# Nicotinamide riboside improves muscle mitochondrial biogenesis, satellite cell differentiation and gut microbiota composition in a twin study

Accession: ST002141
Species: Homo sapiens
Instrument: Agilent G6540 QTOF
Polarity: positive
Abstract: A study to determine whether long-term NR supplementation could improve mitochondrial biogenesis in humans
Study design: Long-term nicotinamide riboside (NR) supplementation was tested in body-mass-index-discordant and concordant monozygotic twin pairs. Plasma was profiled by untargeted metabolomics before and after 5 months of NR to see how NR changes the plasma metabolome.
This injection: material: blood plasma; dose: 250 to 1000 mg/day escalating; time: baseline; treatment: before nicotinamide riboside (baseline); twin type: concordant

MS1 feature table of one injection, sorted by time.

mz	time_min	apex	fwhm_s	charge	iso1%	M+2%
524.276	1.76	1.0e3	4	1	27	-
226.180	1.76	7.8e2	13	-	-	-
322.285	1.76	6.6e2	10	-	-	-
385.350	1.76	5.7e2	9	-	-	-
155.117	1.76	5.4e2	12	-	-	-
210.158	1.76	5.1e2	7	-	-	-
462.319	1.76	4.0e2	11	-	-	-
227.175	1.77	1.3e3	22	-	-	-
513.418	1.77	6.7e2	23	-	-	-
239.153	1.77	4.8e2	4	-	-	-
251.185	1.77	4.2e2	11	-	-	-
177.103	1.78	1.8e3	4	-	-	-
160.076	1.78	1.8e3	4	-	-	-
166.072	1.78	1.4e3	4	-	-	-
504.306	1.78	1.1e3	4	-	-	-
462.262	1.78	7.3e2	4	-	-	-
150.127	1.78	5.6e2	8	-	-	-
672.520	1.78	5.3e2	5	-	-	-
208.169	1.78	4.0e2	7	-	-	-
664.458	1.79	1.2e3	89	-	-	-
460.281	1.79	1.2e3	4	-	-	-
199.126	1.79	8.4e2	6	-	-	-
333.301	1.79	7.3e2	13	-	-	-
289.292	1.79	5.9e2	6	-	-	-
566.569	1.79	4.1e2	17	-	-	-
537.531	1.80	9.8e2	9	1	48	-
266.113	1.80	9.4e2	3	-	-	-
380.205	1.80	7.9e2	6	-	-	-
281.112	1.80	4.9e2	4	-	-	-
584.260	1.80	4.7e2	33	-	-	-
354.337	1.80	4.6e2	6	-	-	-
148.111	1.80	4.3e2	3	-	-	-
512.335	1.81	2.1e3	5	-	-	-
528.299	1.81	8.1e2	6	-	-	-
585.272	1.81	7.4e2	4	-	-	-
131.162	1.81	4.5e2	8	-	-	-
223.216	1.81	4.3e2	22	-	-	-
279.169	1.82	6.4e2	6	-	-	-
601.472	1.82	5.2e2	15	-	-	-
213.196	1.82	5.0e2	9	-	-	-
319.282	1.82	5.0e2	9	-	-	-
222.113	1.82	3.9e2	9	-	-	-
645.497	1.83	5.2e2	5	-	-	-
466.375	1.83	4.0e2	8	-	-	-
382.380	1.84	6.3e2	10	-	-	-
307.129	1.84	5.3e2	7	-	-	-
454.375	1.84	3.7e2	13	-	-	-
226.082	1.85	1.8e3	4	-	-	-
180.088	1.85	4.6e2	4	-	-	-
145.134	1.86	1.2e3	4	-	-	-
239.148	1.86	8.6e2	12	-	-	-
229.195	1.86	5.3e2	7	-	-	-
659.514	1.86	4.6e2	21	-	-	-
322.281	1.86	4.4e2	4	-	-	-
785.585	1.86	4.0e2	13	-	-	-
206.189	1.86	4.0e2	12	-	-	-
500.273	1.87	1.3e3	5	-	-	-
279.164	1.87	6.8e2	2	-	-	-
585.266	1.87	6.5e2	17	-	-	-
363.309	1.87	5.8e2	10	-	-	-
309.301	1.87	4.8e2	5	-	-	-
365.344	1.87	4.1e2	6	-	-	-
300.200	1.87	3.8e2	9	-	-	-
287.171	1.88	1.2e3	4	-	-	-
139.050	1.88	7.4e2	9	-	-	-
322.287	1.88	7.2e2	4	-	-	-
272.233	1.88	4.3e2	7	-	-	-
210.161	1.89	6.2e2	10	-	-	-
347.313	1.89	5.1e2	9	-	-	-
585.475	1.89	4.5e2	15	-	-	-
396.359	1.89	4.1e2	12	-	-	-
319.282	1.89	4.0e2	6	-	-	-
337.271	1.89	4.0e2	7	-	-	-
540.366	1.90	2.0e3	5	1	38	-
538.348	1.90	8.0e2	5	-	-	-
111.055	1.90	4.9e2	13	-	-	-
566.569	1.90	4.6e2	15	-	-	-
476.275	1.91	9.0e2	5	-	-	-
378.325	1.91	6.6e2	23	-	-	-
142.096	1.91	5.9e2	5	-	-	-
100.050	1.91	5.5e2	4	-	-	-
213.194	1.91	4.7e2	12	-	-	-
626.298	1.92	1.3e3	4	-	-	-
518.318	1.92	7.3e2	7	-	-	-
485.356	1.92	5.5e2	4	-	-	-
364.143	1.94	5.0e2	12	-	-	-
552.302	1.94	3.8e2	2	-	-	-
680.339	1.95	8.4e2	5	-	-	-
199.130	1.95	8.2e2	12	-	-	-
530.322	1.95	6.4e2	7	-	-	-
301.120	1.95	5.7e2	8	-	-	-
422.349	1.95	4.7e2	7	-	-	-
227.174	1.96	1.3e3	7	-	-	-
168.122	1.96	9.8e2	4	-	-	-
181.133	1.96	6.7e2	13	-	-	-
536.335	1.96	4.7e2	8	-	-	-
148.111	1.96	4.6e2	6	-	-	-
147.984	1.96	4.5e2	7	-	-	-
310.165	1.96	4.4e2	3	-	-	-
354.342	1.96	4.0e2	5	-	-	-
299.140	1.97	1.2e3	5	-	-	-
313.156	1.97	8.2e2	6	-	-	-
359.123	1.97	6.4e2	12	-	-	-
175.079	1.97	6.1e2	4	-	-	-
469.397	1.97	5.6e2	3	-	-	-
306.280	1.97	4.1e2	9	-	-	-
1051.576	1.98	2.0e3	3	1	66	40
564.248	1.98	1.4e3	6	1	39	-
1073.562	1.98	9.5e2	3	1	73	-
570.256	1.98	8.5e2	5	1	49	-
229.198	1.98	5.5e2	13	-	-	-
615.185	1.98	4.4e2	5	-	-	-
508.339	1.98	4.1e2	4	-	-	-
277.199	1.98	3.9e2	12	-	-	-
786.602	1.98	3.9e2	9	-	-	-
391.338	1.98	3.9e2	6	-	-	-
256.175	1.99	5.6e2	6	-	-	-
325.201	1.99	4.0e2	12	-	-	-
601.265	2.00	1.5e3	9	-	-	-
174.126	2.00	5.3e2	11	-	-	-
208.134	2.00	3.8e2	4	-	-	-
1027.579	2.01	1.5e3	4	1	53	40
537.536	2.01	1.1e3	105	-	-	-
206.118	2.01	1.0e3	3	-	-	-
176.103	2.01	7.9e2	4	-	-	-
529.310	2.01	7.9e2	9	-	-	-
322.285	2.01	7.1e2	31	-	-	-
513.422	2.01	6.0e2	4	-	-	-
107.070	2.01	4.9e2	6	-	-	-
591.178	2.01	4.3e2	2	-	-	-
658.359	2.02	1.0e3	10	1	45	-
540.249	2.02	8.5e2	4	-	-	-
243.208	2.02	7.3e2	8	-	-	-
1004.582	2.02	5.4e2	5	1	93	-
142.096	2.02	5.4e2	5	-	-	-
347.317	2.02	4.3e2	6	-	-	-
354.339	2.02	4.2e2	18	-	-	-
746.562	2.02	4.2e2	31	-	-	-
337.143	2.03	9.2e2	18	-	-	-
395.355	2.03	8.1e2	7	-	-	-
402.232	2.03	8.1e2	3	-	-	-
351.329	2.03	6.8e2	12	-	-	-
287.173	2.03	6.6e2	4	-	-	-
681.346	2.03	4.2e2	9	-	-	-
680.513	2.03	4.0e2	24	-	-	-
308.295	2.04	1.6e3	106	1	28	-
483.408	2.04	1.6e3	27	-	-	-
546.256	2.04	6.7e2	8	-	-	-
358.093	2.04	6.6e2	5	-	-	-
162.127	2.04	6.5e2	12	-	-	-
440.380	2.04	6.1e2	10	-	-	-
119.089	2.04	5.4e2	7	-	-	-
602.268	2.04	5.3e2	10	-	-	-
148.112	2.04	4.8e2	4	-	-	-
523.357	2.04	4.3e2	6	-	-	-
534.315	2.05	1.3e3	7	1	39	-
505.306	2.06	1.4e3	5	-	-	-
180.102	2.06	7.9e2	4	-	-	-
520.278	2.06	6.4e2	5	-	-	-
983.604	2.06	6.1e2	6	-	-	-
319.286	2.06	5.2e2	7	-	-	-
571.461	2.07	9.4e2	64	-	-	-
358.207	2.07	7.4e2	4	-	-	-
145.985	2.07	7.3e2	13	-	-	-
428.385	2.07	6.9e2	9	-	-	-
259.105	2.07	5.8e2	2	-	-	-
109.076	2.08	6.8e2	8	-	-	-
272.231	2.08	6.5e2	7	-	-	-
381.340	2.08	6.4e2	31	-	-	-
551.212	2.08	6.2e2	3	-	-	-
565.566	2.08	6.2e2	51	-	-	-
961.626	2.08	5.1e2	2	-	-	-
134.117	2.08	4.4e2	4	-	-	-
131.162	2.08	4.4e2	2	-	-	-
112.050	2.09	1.6e3	4	-	-	-
148.043	2.09	1.5e3	7	-	-	-
130.050	2.09	1.2e3	4	-	-	-
199.131	2.09	7.5e2	6	-	-	-
248.094	2.09	7.4e2	2	-	-	-
203.065	2.09	6.2e2	13	-	-	-
277.199	2.09	4.1e2	7	-	-	-
981.593	2.09	3.9e2	4	-	-	-
601.467	2.09	3.9e2	4	-	-	-
301.138	2.10	8.0e2	6	-	-	-
234.222	2.10	7.8e2	14	-	-	-
312.158	2.10	6.7e2	5	-	-	-
484.410	2.10	4.4e2	5	-	-	-
155.118	2.10	4.3e2	20	-	-	-
959.609	2.10	3.8e2	4	-	-	-
425.367	2.11	8.2e2	5	-	-	-
171.149	2.11	5.3e2	12	-	-	-
136.050	2.11	4.9e2	7	-	-	-
172.098	2.11	4.7e2	7	-	-	-
178.158	2.11	4.2e2	4	-	-	-
126.067	2.12	2.0e3	4	-	-	-
339.345	2.12	1.8e3	48	-	-	-
227.154	2.12	7.1e2	7	-	-	-
398.373	2.12	4.2e2	7	-	-	-
300.202	2.12	4.0e2	7	-	-	-
358.090	2.13	6.9e2	4	-	-	-
111.091	2.13	6.3e2	9	-	-	-
257.222	2.13	5.9e2	23	-	-	-
224.132	2.13	5.6e2	10	-	-	-
391.285	2.14	9.8e2	8	-	-	-
557.445	2.14	7.3e2	27	-	-	-
226.178	2.15	8.5e2	5	-	-	-
314.178	2.15	6.9e2	4	-	-	-
119.089	2.15	6.5e2	7	-	-	-
334.145	2.15	6.4e2	7	-	-	-
365.346	2.15	6.3e2	4	-	-	-
977.562	2.15	6.0e2	3	1	71	-
567.180	2.15	4.6e2	2	-	-	-
440.375	2.15	4.1e2	4	-	-	-
214.184	2.15	3.9e2	8	-	-	-
512.415	2.16	2.2e3	155	-	-	-
333.144	2.16	1.6e3	4	-	-	-
955.580	2.16	1.3e3	4	1	65	-
516.250	2.16	8.2e2	6	-	-	-
357.684	2.16	6.5e2	4	-	-	-
237.234	2.16	4.4e2	12	-	-	-
544.338	2.16	3.8e2	4	-	-	-
522.258	2.17	9.6e2	5	1	54	-
282.280	2.17	8.4e2	20	-	-	-
289.293	2.17	6.4e2	10	-	-	-
283.176	2.17	4.8e2	5	-	-	-
498.338	2.17	4.3e2	5	-	-	-
498.404	2.17	3.9e2	10	-	-	-
697.340	2.18	1.3e3	3	1	43	-
347.314	2.18	6.1e2	5	-	-	-
688.519	2.18	5.7e2	16	-	-	-
144.102	2.19	1.4e3	5	-	-	-
337.144	2.19	8.4e2	4	-	-	-
931.578	2.19	6.7e2	4	-	-	-
203.063	2.19	4.9e2	16	-	-	-
396.357	2.20	4.3e2	8	-	-	-
498.258	2.21	1.1e3	5	-	-	-
242.221	2.21	6.9e2	44	-	-	-
181.132	2.21	6.4e2	6	-	-	-
199.183	2.21	5.7e2	4	-	-	-
136.050	2.22	6.3e2	9	-	-	-
708.498	2.22	5.7e2	7	-	-	-
492.247	2.22	5.5e2	4	-	-	-
436.284	2.22	4.6e2	4	-	-	-
313.276	2.22	4.3e2	3	-	-	-
688.529	2.22	3.8e2	7	-	-	-
782.567	2.23	4.2e2	16	-	-	-
364.307	2.23	4.2e2	6	-	-	-
364.142	2.23	4.1e2	6	-	-	-
675.673	2.23	3.9e2	20	-	-	-
122.053	2.24	9.8e2	3	-	-	-
365.344	2.24	5.0e2	10	-	-	-
290.284	2.24	4.3e2	20	-	-	-
421.355	2.24	3.9e2	4	-	-	-
271.094	2.25	9.3e2	4	-	-	-
381.343	2.25	6.0e2	12	-	-	-
172.099	2.26	5.1e2	5	-	-	-
372.274	2.26	4.9e2	34	-	-	-
300.142	2.26	4.9e2	7	-	-	-
482.327	2.27	1.8e3	4	1	30	-
658.359	2.27	1.6e3	5	1	41	20
181.133	2.27	6.8e2	32	-	-	-
585.475	2.27	5.2e2	21	-	-	-
256.176	2.27	4.3e2	11	-	-	-
452.279	2.28	1.3e3	5	-	-	-
300.145	2.28	5.6e2	5	-	-	-
142.097	2.28	4.3e2	19	-	-	-
518.316	2.28	3.8e2	7	-	-	-
229.199	2.29	5.3e2	7	-	-	-
408.330	2.29	5.2e2	7	-	-	-
124.039	2.29	4.9e2	7	-	-	-
396.332	2.29	4.4e2	9	-	-	-
523.358	2.29	4.1e2	4	-	-	-
299.138	2.30	1.6e3	7	-	-	-
237.231	2.30	8.7e2	5	-	-	-
174.126	2.30	5.3e2	23	-	-	-
708.500	2.30	4.5e2	7	-	-	-
518.323	2.30	4.3e2	24	-	-	-
133.076	2.30	4.0e2	7	-	-	-
422.348	2.30	3.9e2	12	-	-	-
364.341	2.31	1.8e3	100	-	-	-
296.150	2.31	6.2e2	5	-	-	-
557.441	2.31	5.8e2	5	-	-	-
601.470	2.31	5.6e2	14	-	-	-
337.145	2.31	5.3e2	10	-	-	-
391.342	2.32	8.1e2	8	-	-	-
467.302	2.32	6.2e2	4	-	-	-
251.184	2.32	4.7e2	9	-	-	-
454.372	2.32	4.0e2	5	-	-	-
488.277	2.32	4.0e2	5	-	-	-
538.532	2.32	3.7e2	7	-	-	-
213.196	2.33	5.5e2	22	-	-	-
227.212	2.33	4.4e2	13	-	-	-
410.354	2.33	4.4e2	6	-	-	-
336.316	2.34	1.2e3	51	-	-	-
466.298	2.34	1.1e3	6	-	-	-
116.081	2.34	8.2e2	4	-	-	-
250.145	2.35	9.3e2	6	-	-	-
710.209	2.35	5.5e2	10	-	-	-
584.263	2.35	4.6e2	29	-	-	-
538.539	2.36	5.8e2	9	-	-	-
206.190	2.36	4.7e2	10	-	-	-
349.292	2.36	4.5e2	5	-	-	-
111.091	2.36	3.9e2	21	-	-	-
223.216	2.36	3.8e2	16	-	-	-
105.954	2.37	1.9e3	39	-	-	-
659.511	2.37	7.0e2	2	-	-	-
440.379	2.37	4.4e2	13	-	-	-
123.090	2.39	4.1e2	7	-	-	-
527.434	2.40	1.4e3	83	-	-	-
212.145	2.40	8.2e2	7	-	-	-
199.131	2.41	1.1e3	8	-	-	-
243.288	2.42	1.1e3	14	-	-	-
226.181	2.42	8.1e2	8	-	-	-
90.935	2.42	6.2e2	9	-	-	-
381.339	2.42	4.9e2	23	-	-	-
139.049	2.42	4.5e2	7	-	-	-
323.289	2.42	4.5e2	6	-	-	-
325.200	2.42	3.9e2	8	-	-	-
702.537	2.43	6.4e2	32	-	-	-
131.163	2.43	4.5e2	6	-	-	-
498.400	2.43	4.4e2	5	-	-	-
388.259	2.43	4.0e2	4	-	-	-
523.284	2.44	5.8e2	4	-	-	-
265.117	2.44	4.7e2	10	-	-	-
316.321	2.45	8.1e2	16	-	-	-
133.077	2.45	5.1e2	11	-	-	-
326.145	2.46	7.7e2	4	-	-	-
272.233	2.46	6.1e2	54	-	-	-
306.276	2.46	6.1e2	8	-	-	-
234.222	2.46	5.4e2	4	-	-	-
251.155	2.46	4.6e2	11	-	-	-
410.347	2.46	4.1e2	6	-	-	-
454.373	2.47	5.6e2	8	-	-	-
280.239	2.47	5.2e2	10	-	-	-
710.205	2.47	5.1e2	9	-	-	-
409.371	2.49	7.5e2	29	-	-	-
120.102	2.49	6.1e2	6	-	-	-
257.223	2.49	5.8e2	21	-	-	-
195.150	2.49	5.3e2	5	-	-	-
288.290	2.50	1.9e3	100	-	-	-
428.337	2.50	1.2e3	5	1	27	-
185.165	2.50	4.0e2	5	-	-	-
226.179	2.51	9.1e2	16	-	-	-
285.297	2.51	7.1e2	7	-	-	-
229.198	2.51	6.3e2	21	-	-	-
422.346	2.51	5.2e2	17	-	-	-
319.282	2.51	4.4e2	9	-	-	-
365.345	2.52	5.9e2	13	-	-	-
162.127	2.52	5.5e2	13	-	-	-
381.339	2.53	6.5e2	11	-	-	-
184.143	2.53	4.3e2	6	-	-	-
484.405	2.53	3.7e2	15	-	-	-
283.174	2.54	5.1e2	16	-	-	-
406.197	2.54	4.8e2	3	-	-	-
236.939	2.54	3.9e2	3	-	-	-
210.160	2.55	5.7e2	20	-	-	-
524.371	2.55	5.4e2	9	-	-	-
234.220	2.56	5.2e2	7	-	-	-
260.152	2.56	5.0e2	4	-	-	-
131.163	2.56	4.6e2	4	-	-	-
199.182	2.56	4.4e2	8	-	-	-
145.076	2.56	4.2e2	14	-	-	-
114.127	2.57	1.2e3	4	-	-	-
322.285	2.57	7.3e2	24	-	-	-
300.203	2.57	5.1e2	13	-	-	-
266.175	2.57	4.7e2	8	-	-	-
364.307	2.57	4.6e2	4	-	-	-
259.014	2.58	1.4e3	4	-	-	-
279.170	2.58	1.3e3	4	-	-	-
382.379	2.58	9.1e2	5	-	-	-
251.183	2.58	5.7e2	10	-	-	-
193.144	2.58	5.2e2	7	-	-	-
105.042	2.58	3.9e2	12	-	-	-
122.081	2.59	1.2e3	9	-	-	-
378.326	2.59	8.3e2	22	-	-	-
243.135	2.59	6.3e2	31	-	-	-
181.170	2.59	4.5e2	21	-	-	-
585.474	2.59	4.4e2	12	-	-	-
359.124	2.60	9.2e2	7	-	-	-
157.134	2.60	7.7e2	6	-	-	-
707.490	2.60	7.3e2	35	1	55	-
386.123	2.60	5.3e2	7	-	-	-
372.274	2.60	4.7e2	13	-	-	-
685.436	2.60	4.2e2	8	-	-	-
156.113	2.60	3.9e2	13	-	-	-
309.294	2.60	3.9e2	7	-	-	-
440.381	2.60	3.8e2	7	-	-	-
190.050	2.61	1.5e3	4	-	-	-
302.197	2.61	9.5e2	5	-	-	-
300.040	2.61	6.3e2	5	-	-	-
309.298	2.61	4.6e2	9	-	-	-
59.060	2.62	5.2e2	15	-	-	-
672.519	2.62	3.7e2	6	-	-	-
227.170	2.63	9.0e2	5	-	-	-
251.154	2.63	5.3e2	7	-	-	-
234.223	2.63	5.2e2	4	-	-	-
385.354	2.63	4.3e2	12	-	-	-
782.569	2.63	4.1e2	24	-	-	-
732.548	2.63	4.0e2	7	-	-	-
381.342	2.63	3.8e2	5	-	-	-
